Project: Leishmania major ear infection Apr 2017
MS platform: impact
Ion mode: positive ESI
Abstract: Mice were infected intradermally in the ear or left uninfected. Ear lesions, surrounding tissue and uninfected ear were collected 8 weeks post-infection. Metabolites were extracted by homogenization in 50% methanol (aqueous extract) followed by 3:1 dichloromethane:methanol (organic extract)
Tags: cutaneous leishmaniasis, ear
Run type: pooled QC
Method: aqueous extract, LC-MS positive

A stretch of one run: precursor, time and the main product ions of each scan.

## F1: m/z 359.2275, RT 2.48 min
84.0874 28
85.0346 8
86.1035 100
87.0557 7
91.0596 8
96.0895 7
103.0619 8
110.0776 17
119.0564 9
120.0859 18
127.0910 7
129.1047 9
132.0849 9
136.0788 8
138.0946 8
140.0299 7
143.1245 12
159.0967 10
171.0767 7
202.0524 11
212.0954 8
213.1299 7

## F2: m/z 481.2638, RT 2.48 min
81.0761 10
84.0508 15
84.0876 79
86.1036 100
87.1063 10
88.0458 16
95.0681 8
97.0818 7
102.0614 10
104.0596 10
104.1121 11
110.0763 24
112.0921 12
115.0931 10
120.0870 57
129.1074 49
130.0685 11
184.0749 17
201.1270 16
213.0914 9
253.1241 8
481.2628 80

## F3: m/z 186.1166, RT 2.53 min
75.9522 12
77.0136 11
81.0575 13
81.0786 11
84.0874 33
84.9681 12
91.0492 12
96.0854 11
97.0607 14
97.1061 13
98.9808 15
102.9780 11
109.0680 11
112.1202 14
116.9770 16
122.1032 44
126.9716 12
135.0840 13
138.9680 21
139.0442 13
140.1134 100
186.1178 25

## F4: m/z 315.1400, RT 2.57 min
80.0576 12
81.0424 8
81.0659 9
84.0507 11
84.0891 13
86.0109 9
91.0608 16
92.0567 8
94.0742 9
95.0925 11
97.0700 8
109.1051 10
112.0280 45
124.0265 30
137.0467 8
138.0613 15
142.0368 21
170.0314 100
171.0328 8
180.0891 10
184.0939 7
226.0950 17

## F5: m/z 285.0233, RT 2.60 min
80.0563 13
81.0746 1
85.0352 2
92.0562 100
93.0589 2
108.0501 93
108.1048 1
109.0521 4
110.0661 17
111.0680 3
120.0616 2
130.0218 11
132.0153 2
156.0168 24
157.0160 4
177.0244 1
285.0230 3

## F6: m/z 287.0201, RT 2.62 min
92.0561 100
93.0386 8
94.0460 12
100.0831 11
105.0771 8
108.0297 8
108.0509 94
110.0669 45
124.0020 8
130.0238 19
131.0200 6
156.0158 39
157.0722 7
161.0097 7
175.0957 7
183.1191 9
189.0471 6
193.1248 8
197.9625 10
208.1726 6
240.0019 9
285.0387 11

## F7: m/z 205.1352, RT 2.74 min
79.0060 7
80.0561 5
81.0502 9
83.8942 8
86.0940 4
93.0637 3
98.1052 3
108.0498 4
114.0301 8
115.0633 6
132.0103 6
136.9398 5
144.0892 4
146.0700 5
148.1196 4
178.1250 28
205.1355 100

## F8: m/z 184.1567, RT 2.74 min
77.0125 7
83.0562 13
84.9659 9
85.0717 69
93.0782 9
97.0705 8
99.0966 8
99.1138 12
100.0815 19
110.9491 7
114.0965 10
118.0393 16
118.9688 7
133.0602 13
136.9378 8
148.9726 14
149.9841 7
156.1437 100
157.1493 13
172.9751 11
176.0337 9
184.1577 32

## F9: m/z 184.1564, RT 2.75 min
81.0759 19
83.0580 26
85.0720 100
86.0757 21
94.0024 17
95.0946 21
97.9739 31
99.1130 16
100.0804 21
103.0114 20
111.0970 13
112.0339 24
112.0850 16
116.9751 23
117.9846 21
130.8422 17
130.9659 23
138.0963 16
142.9670 17
156.1429 93
167.1193 17
184.1600 30

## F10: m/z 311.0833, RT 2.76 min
80.0573 10
82.0352 4
86.1024 5
92.0561 100
99.0631 6
108.0506 75
110.0410 6
110.0661 21
120.0637 6
124.0551 6
125.0649 5
126.0732 8
141.0582 12
154.0669 21
155.0747 8
156.0156 22
156.0813 70
157.0817 6
173.0632 11
218.0253 4
245.1076 6
311.0824 32

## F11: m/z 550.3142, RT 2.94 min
77.0009 3
79.0627 5
81.0778 5
86.1037 76
95.0067 3
98.9907 16
104.1134 43
105.0508 3
105.1154 3
107.0938 3
115.9646 4
121.0699 4
125.0050 49
125.1222 3
143.0165 3
166.0767 3
184.0776 100
185.0807 4
227.9348 3
258.1148 3
362.8493 3
550.3121 8

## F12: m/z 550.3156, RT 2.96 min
79.0622 5
81.0390 3
83.0562 3
86.0819 3
86.1033 63
87.1064 5
95.0921 2
98.9910 8
104.1130 46
110.0819 3
115.9657 3
125.0043 43
129.1147 2
130.0772 2
143.0113 4
151.9861 2
184.0767 100
185.0800 11
210.1981 3
222.1315 2
251.0838 2
550.3169 20
